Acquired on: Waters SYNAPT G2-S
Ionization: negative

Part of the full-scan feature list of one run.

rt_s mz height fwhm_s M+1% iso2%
560 511.267 9.5e2 9 - -
560 506.324 5.8e2 45 - -
560 823.432 5.2e2 9 - -
562 433.235 3.6e3 6 24 -
562 462.203 7.6e2 5 - -
562 772.396 7.5e2 19 - -
562 901.542 6.1e2 16 - -
562 621.301 6.1e2 14 - -
562 152.996 5.9e2 17 - -
562 863.421 4.7e2 8 - -
563 535.302 2.2e3 6 41 -
563 852.569 2.1e3 18 47 -
563 701.350 2.1e3 29 50 -
563 782.513 1.7e3 5 - -
563 686.330 1.7e3 4 38 -
563 638.329 1.5e3 5 - -
563 903.520 1.3e3 38 - -
563 879.591 7.9e2 93 - -
563 727.366 7.6e2 13 - -
563 898.487 7.4e2 9 - -
563 818.588 5.9e2 9 - -
563 297.119 5.2e2 11 - -
564 770.568 4.5e3 94 47 -
564 409.235 3.3e3 4 18 -
564 662.330 2.9e3 5 32 -
564 518.248 2.3e3 7 - -
564 699.361 1.7e3 29 24 -
564 929.478 8.3e2 7 - -
564 818.574 7.8e2 34 - -
564 790.498 7.2e2 16 - -
564 414.268 7.1e2 5 - -
564 870.550 6.7e2 12 - -
564 877.501 5.8e2 17 - -
564 929.533 5.5e2 46 - -
564 953.481 4.7e2 8 - -
565 433.214 2.8e3 4 - -
565 463.224 1.7e3 5 - -
565 775.593 1.1e3 19 42 -
565 185.576 4.5e2 10 - -
566 544.265 2.6e3 6 - -
566 435.251 2.3e3 6 26 -
566 622.207 1.0e3 5 - -
566 856.503 8.1e2 42 - -
566 715.572 6.1e2 16 - -
567 709.355 1.3e3 13 45 -
567 309.207 9.2e2 8 - -
567 819.508 8.4e2 16 - -
567 770.380 8.0e2 28 - -
567 765.341 5.6e2 8 - -
567 555.321 4.6e2 16 - -
567 838.592 4.6e2 11 - -
568 715.365 2.2e3 26 50 -
568 480.307 2.1e3 39 - -
568 467.277 2.0e3 6 - -
568 685.353 1.7e3 26 40 -
568 556.327 1.7e3 4 - -
568 349.200 1.5e3 7 - -
568 901.501 1.0e3 17 - -
568 749.576 9.5e2 32 - -
568 361.199 9.0e2 6 - -
568 674.364 8.1e2 10 - -
568 711.370 7.6e2 28 - -
568 823.416 7.1e2 18 - -
568 689.554 5.7e2 7 - -
568 372.159 4.6e2 29 - -
569 315.254 4.6e3 4 - -
569 403.204 1.7e3 5 - -
569 739.366 1.6e3 32 - -
569 493.262 1.4e3 6 - -
569 951.535 1.1e3 6 - -
569 741.381 1.1e3 19 47 -
569 564.329 7.1e2 8 - -
569 808.545 6.9e2 14 - -
569 983.455 5.9e2 10 - -
569 877.513 5.7e2 7 - -
569 774.492 5.4e2 15 - -
569 823.385 5.3e2 20 - -
570 653.300 3.0e3 8 39 -
570 851.560 2.8e3 28 - -
570 713.350 2.1e3 26 41 -
570 809.403 1.5e3 23 - -
570 876.494 1.0e3 35 - -
570 923.493 7.3e2 33 - -
570 893.570 7.0e2 38 - -
570 904.524 6.6e2 42 - -
570 900.511 6.3e2 12 - -
570 816.571 6.3e2 13 - -
570 789.548 5.8e2 26 - -
571 821.407 2.8e3 27 - -
571 769.376 2.0e3 24 - -
571 766.384 1.2e3 28 - -
571 485.269 8.5e2 12 - -
571 833.598 6.0e2 25 - -
571 769.498 5.2e2 11 - -
571 731.524 4.8e2 13 - -
573 572.298 3.8e3 6 - -
573 752.369 1.7e3 26 - -
573 619.420 1.7e3 16 39 -
573 596.297 9.2e2 10 - -
573 808.505 8.3e2 61 - -
